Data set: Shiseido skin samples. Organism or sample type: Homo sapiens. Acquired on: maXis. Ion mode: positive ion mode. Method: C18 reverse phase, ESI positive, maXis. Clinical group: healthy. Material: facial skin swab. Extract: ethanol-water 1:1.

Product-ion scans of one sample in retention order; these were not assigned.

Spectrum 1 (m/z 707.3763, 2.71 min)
198.0809 23; 227.1040 23; 249.1157 77; 277.0968 21; 335.1083 21; 410.1036 18; 478.2448 18; 541.2883 21; 633.3574 19; 661.2213 25; 701.7018 18; 704.3697 100; 704.4531 27; 705.3672 27

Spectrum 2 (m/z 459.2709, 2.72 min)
89.0602 30; 133.0847 100; 177.1113 57; 221.1366 18; 239.1494 14; 283.1716 5; 309.1988 6; 327.2069 6; 328.2010 6; 354.2136 5; 371.2226 8; 415.2532 14; 441.2705 4; 443.2440 5

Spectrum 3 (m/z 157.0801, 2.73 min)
95.0873 18; 102.9734 4; 123.0794 2; 138.0398 1; 157.0817 100

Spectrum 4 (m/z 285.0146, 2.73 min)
92.0505 10; 108.0468 15; 130.0143 4; 156.0103 100; 156.0380 5; 189.0741 13; 199.0559 5; 217.0765 4; 229.0380 4; 266.1613 4; 267.1553 5; 267.2067 5; 267.2249 4; 283.1545 13

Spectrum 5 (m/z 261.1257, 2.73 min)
96.0801 22; 115.0751 40; 123.0970 27; 129.0550 15; 166.0242 28; 177.1646 26; 183.0918 41; 197.0487 28; 209.0652 64; 225.0930 22; 235.0891 100; 238.0145 24; 242.9448 24; 259.1288 35

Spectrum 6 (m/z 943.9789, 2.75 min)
158.9640 71; 163.0611 100; 234.0936 56; 235.1151 77; 297.1583 66; 436.5135 51; 579.5209 43; 591.7913 62; 649.8837 67; 742.6965 70; 743.3702 54; 787.0213 51; 848.6378 66; 899.1779 38

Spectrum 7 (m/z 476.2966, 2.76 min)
133.0865 54; 148.0680 23; 190.1206 24; 221.1387 23; 281.0892 21; 379.2581 31; 380.8391 21; 392.8150 26; 410.8260 22; 429.9633 22; 430.2031 26; 451.7075 29; 459.2777 100; 476.2979 78

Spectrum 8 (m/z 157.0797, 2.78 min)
95.0821 11; 127.3331 3; 157.0825 100

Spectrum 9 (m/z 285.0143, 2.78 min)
108.0454 57; 111.0432 22; 156.0089 100; 167.0439 16; 188.0468 27; 195.1156 14; 223.1467 15; 225.1406 25; 249.1624 15; 265.1057 14; 266.1870 14; 268.9232 16; 275.0075 20; 285.0170 71

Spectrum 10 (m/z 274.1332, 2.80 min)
90.0589 30; 111.0379 40; 133.0771 34; 140.0485 35; 141.0447 31; 173.1165 28; 193.0338 47; 193.0607 29; 223.0444 32; 231.0484 32; 237.0968 32; 252.9603 39; 263.1415 35; 272.1268 100

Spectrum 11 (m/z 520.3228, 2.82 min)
131.0689 2; 133.0834 15; 175.0968 3; 177.1127 15; 221.1472 3; 239.1421 3; 265.1658 3; 327.1978 4; 415.2464 4; 459.2831 2; 503.3045 100; 504.3115 26; 505.3111 5; 507.4897 4

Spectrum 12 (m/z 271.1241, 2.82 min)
114.0212 29; 150.9902 29; 158.9964 31; 187.0874 41; 192.1036 47; 205.0927 35; 206.0927 49; 227.1039 73; 233.0706 28; 234.0717 32; 249.1135 45; 252.9673 55; 253.1200 100; 254.9508 33

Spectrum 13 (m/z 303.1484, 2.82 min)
149.0214 22; 201.0126 19; 211.0594 15; 223.0561 14; 224.1201 22; 225.0647 20; 239.1403 57; 242.9088 21; 246.1504 15; 257.9888 15; 263.1136 16; 265.1601 16; 267.1280 43; 285.1436 100

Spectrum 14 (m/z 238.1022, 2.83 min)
89.0528 41; 115.0061 5; 115.0961 11; 120.0860 32; 151.0327 19; 171.0255 14; 177.1216 23; 178.0694 41; 192.1011 100; 193.1024 29; 201.0794 26; 214.9265 19; 219.0633 30

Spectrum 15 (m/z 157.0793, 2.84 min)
97.0654 4; 121.0387 1; 157.0816 100

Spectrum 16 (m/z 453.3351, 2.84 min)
140.1078 14; 171.1139 18; 180.0719 16; 247.1357 14; 280.9278 17; 320.8612 15; 321.2537 14; 322.2512 22; 363.2534 14; 403.6504 15; 435.2142 17; 435.3327 22; 451.2498 43; 453.3417 100

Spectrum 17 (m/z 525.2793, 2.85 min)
99.0798 4; 219.0980 6; 265.0685 6; 301.9077 4; 310.1806 6; 320.2127 4; 355.9274 6; 402.0413 6; 446.2022 4; 454.1031 4; 482.3006 7; 508.4808 6; 523.2744 4; 525.2866 100

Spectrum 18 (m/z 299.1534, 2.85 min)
91.0731 44; 93.0848 31; 107.0597 42; 177.1129 49; 214.8648 43; 258.9389 30; 264.9035 30; 273.0669 30; 279.9874 31; 281.1503 88; 282.1584 59; 283.1758 100; 297.1515 48; 299.1535 81

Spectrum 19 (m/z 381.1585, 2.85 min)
121.0389 33; 134.0388 17; 185.0909 21; 191.1070 18; 207.0658 21; 216.1208 19; 304.1291 19; 326.0596 19; 345.1430 38; 349.1892 28; 363.1523 100; 363.8659 30; 364.1564 27; 379.1894 35

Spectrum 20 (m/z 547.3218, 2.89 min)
89.0587 30; 131.0723 9; 133.0850 100; 134.0902 11; 175.0953 14; 177.1111 69; 221.1360 28; 239.1491 9; 283.1722 15; 309.1883 10; 327.2007 20; 353.2188 8; 371.2247 12; 459.2842 8

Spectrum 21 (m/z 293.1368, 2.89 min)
89.0608 46; 133.0816 28; 161.0650 45; 166.0870 22; 174.0775 60; 177.1083 36; 207.0517 30; 227.1056 31; 233.0708 50; 240.1122 88; 249.1142 100; 271.1289 57; 277.0920 72; 286.1464 21

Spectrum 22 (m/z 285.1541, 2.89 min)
89.0617 94; 116.0732 47; 145.0667 43; 177.1105 100; 183.0961 42; 192.9083 58; 208.0386 44; 223.0952 40; 231.9312 43; 239.9317 52; 241.1461 50; 248.1636 44; 255.1464 49; 260.9236 45

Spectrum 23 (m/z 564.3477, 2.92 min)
166.0782 39; 219.1288 46; 232.0266 48; 239.1455 51; 268.1817 41; 352.1274 39; 375.1337 39; 380.8897 70; 426.4626 49; 464.4591 53; 467.0508 42; 534.5267 47; 547.3241 93; 562.2896 100

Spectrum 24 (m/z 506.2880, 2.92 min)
95.0075 27; 110.0713 18; 147.0462 100; 180.0740 23; 191.0710 19; 207.0525 22; 365.1890 18; 366.1831 18; 426.9574 18; 449.2816 26; 449.3225 19; 453.2503 61; 454.2626 18; 498.4853 19

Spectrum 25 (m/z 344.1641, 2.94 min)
95.0868 25; 96.1175 20; 114.0544 33; 115.0381 23; 158.1105 16; 173.0706 15; 187.0628 23; 254.1361 100; 255.1365 35; 281.0803 14; 315.1528 35; 324.1087 18; 326.0359 17; 326.1664 23

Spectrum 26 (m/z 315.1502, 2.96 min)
89.0574 3; 133.0842 4; 166.0892 4; 188.1095 2; 189.0419 3; 196.0868 3; 207.0503 3; 233.0695 6; 251.0766 4; 271.1357 2; 277.1011 3; 293.1424 9; 307.1701 3; 315.1547 100

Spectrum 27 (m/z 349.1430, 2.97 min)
193.1386 9; 207.0547 18; 208.0613 11; 233.0676 9; 248.1537 11; 251.0791 18; 277.0929 10; 304.1378 9; 310.1743 11; 321.1185 11; 326.1467 100; 327.1456 16; 328.1578 12; 331.3520 9

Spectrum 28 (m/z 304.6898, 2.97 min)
89.0588 92; 137.0565 42; 168.1006 62; 177.1128 100; 178.0167 49; 184.0718 39; 188.0939 47; 191.0318 36; 214.1104 97; 221.1400 43; 239.1488 39; 261.0992 76; 279.1246 38; 303.1324 66

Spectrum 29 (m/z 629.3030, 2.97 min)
249.1174 5; 263.1745 5; 290.1446 5; 304.1821 5; 388.3827 5; 438.1221 5; 450.2059 5; 522.5886 8; 569.3212 11; 570.3169 5; 605.7678 6; 627.3138 100; 627.4197 7; 629.3120 65

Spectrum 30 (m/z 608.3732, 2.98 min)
133.0809 46; 177.1077 48; 181.0857 36; 202.0782 48; 240.0815 37; 250.1017 40; 300.1556 42; 340.1088 59; 372.4203 47; 392.1449 42; 495.0076 54; 567.7695 37; 591.3588 100; 606.3427 54

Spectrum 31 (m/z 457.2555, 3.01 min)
87.0439 100; 89.0469 7; 89.0577 7; 133.0851 22; 177.1119 6; 184.1466 6; 219.1146 8; 225.0529 6; 235.1368 6; 237.1302 6; 330.8834 9; 407.8956 6; 436.7123 6; 454.2216 6

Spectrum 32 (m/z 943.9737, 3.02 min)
285.1339 17; 324.1258 10; 348.1263 17; 535.0870 8; 633.2787 8; 636.8315 12; 657.3670 16; 695.8616 9; 698.2413 13; 806.6540 9; 815.5911 9; 885.9123 11; 929.3615 13; 943.9824 100

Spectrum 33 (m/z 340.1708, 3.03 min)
89.0570 100; 123.0566 25; 133.0864 98; 158.1143 31; 175.0568 28; 177.1053 40; 178.1162 56; 193.1804 26; 210.1163 33; 295.1981 60; 329.6821 31; 337.6681 54; 338.1752 78; 338.6620 26

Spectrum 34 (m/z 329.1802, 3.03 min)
89.0602 100; 133.0864 72; 134.0875 10; 143.0938 9; 144.0775 11; 166.0903 10; 177.1063 11; 188.1060 11; 210.1095 12; 217.1013 11; 220.1236 10; 221.1388 10; 276.9168 10; 329.1849 22

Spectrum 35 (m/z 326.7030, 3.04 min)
89.0585 71; 133.0863 100; 134.0873 14; 144.0737 14; 145.0545 18; 146.0911 16; 155.0992 15; 166.0834 13; 177.1125 56; 223.1261 13; 283.1747 14; 297.1009 18; 299.0996 13; 318.1953 45

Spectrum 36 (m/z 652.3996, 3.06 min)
89.0607 53; 219.0918 57; 382.1024 55; 455.2474 47; 516.8605 56; 548.7980 47; 554.4282 48; 591.2943 47; 605.4540 60; 607.9629 47; 635.3742 69; 635.4324 50; 636.3892 100; 650.3503 61

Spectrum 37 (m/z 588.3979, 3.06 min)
139.0459 75; 157.0811 79; 221.1273 82; 304.9472 73; 329.9780 75; 343.2160 82; 371.2700 80; 375.0744 76; 397.1751 71; 492.0805 73; 523.7724 83; 571.2880 74; 572.2616 100; 573.9216 94

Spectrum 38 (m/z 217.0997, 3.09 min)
101.9665 33; 158.0821 94; 201.1283 100

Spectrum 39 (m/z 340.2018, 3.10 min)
87.0414 4; 89.0593 86; 124.0790 11; 133.0851 100; 134.0918 15; 155.0996 6; 175.0972 10; 177.1119 65; 178.1156 10; 186.1228 4; 221.1367 17; 283.1755 10; 284.1790 6; 327.2043 11

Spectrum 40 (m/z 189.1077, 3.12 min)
91.0530 3; 97.0997 13; 107.0826 9; 108.0857 4; 110.1073 3; 125.0948 26; 125.1289 3; 126.0988 8; 134.9412 5; 143.1058 3; 148.9753 3; 153.0896 5; 171.1000 16; 189.1109 100

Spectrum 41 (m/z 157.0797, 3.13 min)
95.0845 3; 114.0585 2; 120.9816 3; 157.0820 100

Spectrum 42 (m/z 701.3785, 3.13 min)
175.1020 99; 181.0571 100; 255.0548 68; 292.0829 75; 415.0851 93; 424.2441 78; 463.8967 77; 473.8125 74; 508.8428 77; 569.1689 89; 573.1234 82; 579.8576 96; 617.5172 68; 633.4845 74

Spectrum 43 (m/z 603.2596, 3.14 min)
231.1362 42; 236.1096 46; 236.1716 51; 290.0676 51; 352.3576 41; 374.8152 50; 429.1479 50; 440.1440 69; 445.1624 62; 491.9467 45; 493.2585 45; 568.9518 41; 583.1164 44; 585.3342 100

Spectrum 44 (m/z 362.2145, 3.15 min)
87.0420 5; 89.0596 86; 102.0674 6; 124.0810 7; 133.0850 100; 134.0887 5; 155.0974 15; 164.1043 4; 177.1109 64; 178.1148 5; 199.1245 12; 221.1360 13; 265.1622 4; 283.1755 10

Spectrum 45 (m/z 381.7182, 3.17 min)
89.0605 100; 133.0829 84; 144.0735 36; 166.0913 57; 177.1104 37; 182.0687 25; 232.1291 85; 240.1097 30; 277.0919 51; 337.1791 24; 359.1808 62; 363.2193 28; 373.2021 34; 373.7237 30

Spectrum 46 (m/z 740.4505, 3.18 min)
91.0560 6; 91.0731 7; 133.0836 17; 227.0908 8; 268.1744 5; 459.2967 5; 560.5613 5; 639.9969 6; 670.3626 5; 723.4349 16; 724.4484 13; 733.0392 5; 738.0662 7; 740.4614 100

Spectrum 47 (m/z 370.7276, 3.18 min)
89.0597 100; 103.0727 23; 131.0704 42; 133.0852 55; 147.1022 22; 156.0775 22; 161.0654 20; 175.0909 22; 177.1110 45; 178.1144 23; 210.1131 18; 221.1366 41; 283.1772 31; 369.2002 31

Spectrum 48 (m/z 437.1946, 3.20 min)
189.0410 12; 207.0533 17; 233.0701 21; 251.0794 16; 277.0922 6; 370.1739 8; 370.6718 4; 403.2067 26; 403.7103 19; 404.2136 8; 406.2136 4; 414.1988 100; 414.7010 37; 415.2019 14

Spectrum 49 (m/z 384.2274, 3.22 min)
80.0535 4; 89.0595 68; 124.0794 5; 133.0850 100; 134.0868 6; 155.0985 18; 164.1027 8; 177.1112 62; 178.1158 5; 199.1250 10; 221.1377 13; 239.1473 5; 243.1469 4; 283.1718 9

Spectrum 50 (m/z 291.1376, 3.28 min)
145.0219 28; 147.0370 26; 174.0721 28; 189.0403 36; 195.0543 27; 196.0834 29; 207.0519 100; 218.0951 29; 233.0712 50; 240.1105 33; 251.0785 66; 262.1249 36; 277.0919 35; 280.1255 27

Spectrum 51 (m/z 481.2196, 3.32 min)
189.0427 13; 207.0541 18; 233.0687 19; 251.0778 23; 277.0905 15; 392.1880 9; 436.2163 11; 447.2338 34; 447.7337 26; 448.2412 9; 450.2410 10; 458.2246 100; 458.7266 38; 459.2366 10

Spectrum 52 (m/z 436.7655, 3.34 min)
89.0597 95; 102.0736 39; 131.0684 40; 133.0837 82; 134.0916 44; 177.1106 100; 188.1021 48; 221.1330 35; 243.1441 30; 254.1447 30; 265.1635 45; 303.8795 30; 428.2608 48; 435.2546 31

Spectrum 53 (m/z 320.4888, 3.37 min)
133.0863 22; 174.0708 45; 189.0405 68; 193.0352 20; 196.0838 44; 207.0518 48; 218.0966 36; 233.0684 98; 240.1061 47; 251.0765 99; 259.0804 27; 262.1199 54; 277.0934 100; 278.1028 28

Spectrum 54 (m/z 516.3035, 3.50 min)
89.0593 63; 102.0662 5; 117.0897 7; 131.0695 6; 133.0848 100; 134.0883 7; 155.0983 7; 175.0949 5; 177.1116 69; 178.1139 6; 199.1252 17; 221.1367 23; 243.1479 9; 283.1714 6

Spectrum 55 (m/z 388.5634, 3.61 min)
89.0578 40; 102.0667 14; 124.0789 13; 133.0854 100; 146.0946 12; 177.1115 30; 178.1123 25; 221.1407 18; 248.1622 9; 265.1634 9; 283.1692 26; 309.1923 8; 310.7236 10; 371.2192 9

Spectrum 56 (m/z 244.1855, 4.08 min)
83.0804 3; 95.0858 2; 97.0988 4; 114.0926 2; 139.1375 2; 152.1138 3; 163.1597 5; 163.9070 4; 180.1716 13; 191.1446 2; 226.1797 100; 227.1872 11; 244.1882 12

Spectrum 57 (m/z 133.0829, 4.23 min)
108.9534 100; 113.9620 75

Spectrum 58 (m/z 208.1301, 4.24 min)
82.0679 8; 95.0828 8; 121.0629 7; 152.9529 6; 162.1480 8; 185.0067 13; 185.0904 14; 188.9781 17; 193.0269 4; 208.1315 100

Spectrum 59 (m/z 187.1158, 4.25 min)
95.0856 100; 121.0657 78; 152.9479 74; 159.1048 58; 162.9984 68; 173.1049 66; 181.0056 55

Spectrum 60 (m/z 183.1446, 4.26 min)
111.1133 32; 111.1295 16; 124.0497 11; 137.1313 35; 138.1266 96; 139.1282 16; 157.1415 14; 159.9671 26; 165.1387 65; 183.1474 100

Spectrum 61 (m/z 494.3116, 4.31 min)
87.0413 17; 89.0592 60; 103.0739 100; 117.0899 36; 130.0818 18; 133.0868 84; 147.1060 30; 177.1100 44; 210.0996 16; 221.1362 24; 327.1983 18; 492.2963 69; 492.7827 26; 494.3130 20

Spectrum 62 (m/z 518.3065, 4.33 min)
89.0606 56; 89.0912 41; 102.0675 78; 117.0551 40; 133.0850 100; 147.1002 39; 161.1178 56; 165.0953 39; 177.1139 66; 218.0982 40; 265.1652 57; 386.4779 68; 498.4902 46; 507.4939 66

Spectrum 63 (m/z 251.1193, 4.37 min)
150.0172 11; 160.0787 12; 204.9133 11; 217.0703 14; 227.9657 8; 230.9256 16; 231.9328 9; 232.0889 11; 232.9609 18; 234.9538 43; 235.0356 10; 235.0903 7; 239.1184 12; 251.1233 100

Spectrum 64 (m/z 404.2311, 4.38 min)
103.0759 100; 117.0869 19; 147.0984 23; 152.0814 17; 161.1213 16; 163.0712 17; 177.1133 23; 180.1052 25; 232.1466 18; 291.1097 24; 303.1608 15; 388.8877 24; 401.7317 26; 402.7285 20

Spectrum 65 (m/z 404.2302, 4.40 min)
89.0576 20; 103.0727 21; 104.0770 12; 117.0919 19; 131.0694 13; 133.0697 11; 221.1355 11; 221.1679 20; 270.2423 11; 311.1412 11; 348.0802 11; 388.8843 16; 402.2352 23; 404.2349 100

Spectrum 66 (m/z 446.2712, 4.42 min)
89.0595 38; 103.0740 100; 117.0894 35; 133.0862 36; 147.1013 37; 151.0838 9; 156.0725 10; 158.0899 11; 161.1168 14; 165.1015 8; 177.1125 24; 191.1323 13; 224.1263 11; 283.1708 9

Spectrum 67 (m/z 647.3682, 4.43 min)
103.0736 10; 117.0915 11; 133.0895 10; 147.1006 18; 161.0942 5; 217.1680 5; 221.1399 5; 267.2198 7; 407.3274 5; 453.3336 100; 454.3387 29; 471.3472 12; 611.3516 5; 647.3771 52

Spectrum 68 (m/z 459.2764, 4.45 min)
89.0595 35; 103.0746 100; 104.0777 16; 117.0875 24; 133.0825 20; 147.1019 15; 158.0918 6; 161.1200 13; 177.1146 17; 220.1553 6; 232.1135 6; 261.1628 7; 283.1716 12; 456.8113 8

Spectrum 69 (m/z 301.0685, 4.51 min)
207.0266 20; 209.0437 99; 220.0824 65; 246.1776 26; 256.2155 100; 261.0965 77; 273.0907 89; 287.9481 94; 293.3233 41; 294.9465 23; 297.1274 61; 299.1729 46

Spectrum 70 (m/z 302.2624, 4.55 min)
94.0645 4; 130.0500 3; 183.1709 6; 200.1998 7; 236.2366 12; 237.2378 5; 246.2181 6; 248.2376 7; 249.2193 5; 264.2340 7; 266.2457 100; 267.2538 10; 284.2606 28; 285.2602 3

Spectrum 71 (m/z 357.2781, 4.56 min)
116.0677 6; 175.1132 9; 179.1259 6; 289.1694 7; 298.2296 6; 303.8346 5; 317.9133 6; 321.8724 5; 336.0267 5; 340.2364 9; 341.2707 5; 342.2436 6; 355.2282 6; 357.2823 100

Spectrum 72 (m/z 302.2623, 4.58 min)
103.0707 11; 123.0782 18; 127.0886 16; 215.0546 10; 228.8844 15; 242.1314 12; 247.2202 10; 253.1126 13; 254.8791 17; 266.2438 100; 267.2536 14; 272.8869 16; 280.9611 15; 300.2754 11

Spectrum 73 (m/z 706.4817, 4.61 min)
89.0574 51; 91.0777 54; 103.0779 84; 129.0898 53; 226.0660 52; 253.1613 100; 293.2033 56; 393.6775 57; 428.7233 52; 495.3459 51; 565.7560 53; 580.1370 52; 594.3430 51; 640.3187 50

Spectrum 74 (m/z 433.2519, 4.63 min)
103.0757 26; 117.0905 22; 133.0853 7; 147.1004 18; 165.0972 5; 177.1117 6; 187.1110 5; 191.1279 4; 202.1149 6; 209.1223 5; 417.2440 7; 430.7741 12; 431.2831 5; 433.2580 100

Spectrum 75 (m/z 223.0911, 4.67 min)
149.0222 92; 150.0268 11; 167.0321 3; 177.0535 100; 178.0578 10; 223.0925 4

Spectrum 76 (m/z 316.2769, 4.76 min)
81.0686 5; 123.1177 8; 206.8881 5; 250.2502 29; 260.2314 7; 262.2558 11; 269.2627 4; 278.2441 6; 280.2623 100; 281.2626 18; 282.2573 6; 298.2768 19; 306.1170 4; 316.2788 25

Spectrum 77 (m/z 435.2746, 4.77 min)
116.0821 15; 123.1113 12; 139.0525 16; 224.1261 12; 249.1674 13; 251.9209 13; 265.1654 15; 317.8376 13; 343.4127 13; 389.1739 13; 390.3496 16; 410.8177 15; 433.2893 13; 435.2803 100

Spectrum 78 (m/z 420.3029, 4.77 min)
97.0962 65; 107.0827 63; 132.0971 67; 133.0816 71; 158.1151 86; 174.9930 64; 177.1034 75; 201.1304 67; 245.1892 100; 252.1483 86; 286.8714 66; 319.1747 65; 331.8818 88; 418.3442 64

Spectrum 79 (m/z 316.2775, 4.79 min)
214.2159 6; 229.1065 4; 245.8783 7; 250.2533 13; 255.1139 5; 263.2355 11; 278.2462 7; 278.8999 5; 280.2587 100; 281.2674 14; 298.2719 38; 299.1608 5; 310.9019 5; 316.2820 36

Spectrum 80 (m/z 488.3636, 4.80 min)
117.0896 83; 133.0853 100; 189.1030 35; 209.1214 34; 221.1425 34; 226.1413 34; 310.9125 37; 334.2331 55; 397.8619 46; 430.3366 34; 432.3465 35; 441.3170 37; 485.7935 52; 486.5323 43

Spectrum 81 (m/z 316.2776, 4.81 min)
109.1000 2; 197.1886 7; 214.2141 4; 250.2514 17; 251.2487 2; 260.2383 3; 262.2530 5; 263.2379 3; 278.2459 7; 280.2618 100; 281.2645 21; 298.2722 32; 299.2719 5

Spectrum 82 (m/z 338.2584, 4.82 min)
117.0902 50; 133.0604 51; 140.0515 71; 145.0492 86; 163.0802 60; 193.0116 54; 205.1587 73; 226.9932 100; 237.0030 69; 240.0549 58; 251.9101 71; 263.1328 61; 272.8694 61; 336.2491 58

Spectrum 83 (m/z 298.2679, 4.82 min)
123.1085 12; 126.0416 11; 133.0990 15; 197.0896 17; 217.0705 15; 219.0558 11; 250.2486 20; 251.2596 12; 261.0973 20; 276.1178 12; 279.2312 21; 280.2636 100; 281.2582 26; 281.9059 14

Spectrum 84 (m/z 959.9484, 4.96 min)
208.1364 68; 379.1580 71; 424.8665 68; 448.1411 68; 460.9817 71; 467.2946 64; 474.9958 54; 508.0267 58; 581.4047 62; 592.1581 71; 770.5491 100; 772.4792 55; 893.6298 56; 958.0668 64

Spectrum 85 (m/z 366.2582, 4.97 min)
102.0540 4; 148.1073 3; 156.0791 4; 170.0779 4; 205.1898 3; 210.1176 4; 212.1280 6; 225.1398 3; 234.1569 4; 280.1841 4; 321.1138 6; 348.2527 100; 349.2133 3; 349.2535 32

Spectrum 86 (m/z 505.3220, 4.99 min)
133.0861 84; 168.9802 63; 177.1109 72; 194.1221 73; 203.0941 73; 279.6883 82; 313.6616 100; 341.8628 63; 348.2670 66; 361.1861 61; 460.2303 69; 498.4797 61; 501.2885 66; 503.2919 61

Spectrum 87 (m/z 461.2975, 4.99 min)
103.0776 47; 123.0775 47; 133.1013 51; 227.1457 47; 317.8772 48; 332.9118 57; 377.2647 46; 379.1977 49; 381.3323 61; 392.8730 42; 432.8572 43; 445.3189 60; 446.8650 100; 450.3292 59

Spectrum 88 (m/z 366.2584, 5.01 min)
102.0539 12; 123.1174 11; 147.1156 13; 170.0842 28; 231.2114 8; 233.0825 9; 242.1294 9; 271.1241 13; 280.1865 8; 303.1961 9; 304.1163 9; 345.8937 10; 348.2544 100; 349.2538 22

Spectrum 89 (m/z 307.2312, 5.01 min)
99.0521 29; 109.1008 46; 121.0987 33; 161.1351 35; 217.0747 28; 229.1953 100; 244.8671 40; 262.0016 29; 264.2375 30; 289.2195 40; 297.0784 29; 299.8974 35; 305.1575 93; 307.2349 61

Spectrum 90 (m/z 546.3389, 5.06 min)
89.0605 27; 101.0600 8; 103.0749 100; 117.0901 61; 118.0925 13; 129.0891 11; 133.0843 54; 147.1008 69; 161.1148 20; 177.1112 31; 191.1250 18; 205.1418 11; 235.1558 8; 544.2964 15

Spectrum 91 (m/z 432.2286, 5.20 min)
89.0592 9; 103.0751 6; 111.0465 6; 117.0897 7; 119.0844 100; 120.0882 19; 135.0789 20; 233.0710 9; 236.0835 9; 281.1369 24; 300.1107 9; 367.1493 15; 415.2094 70; 416.2151 15
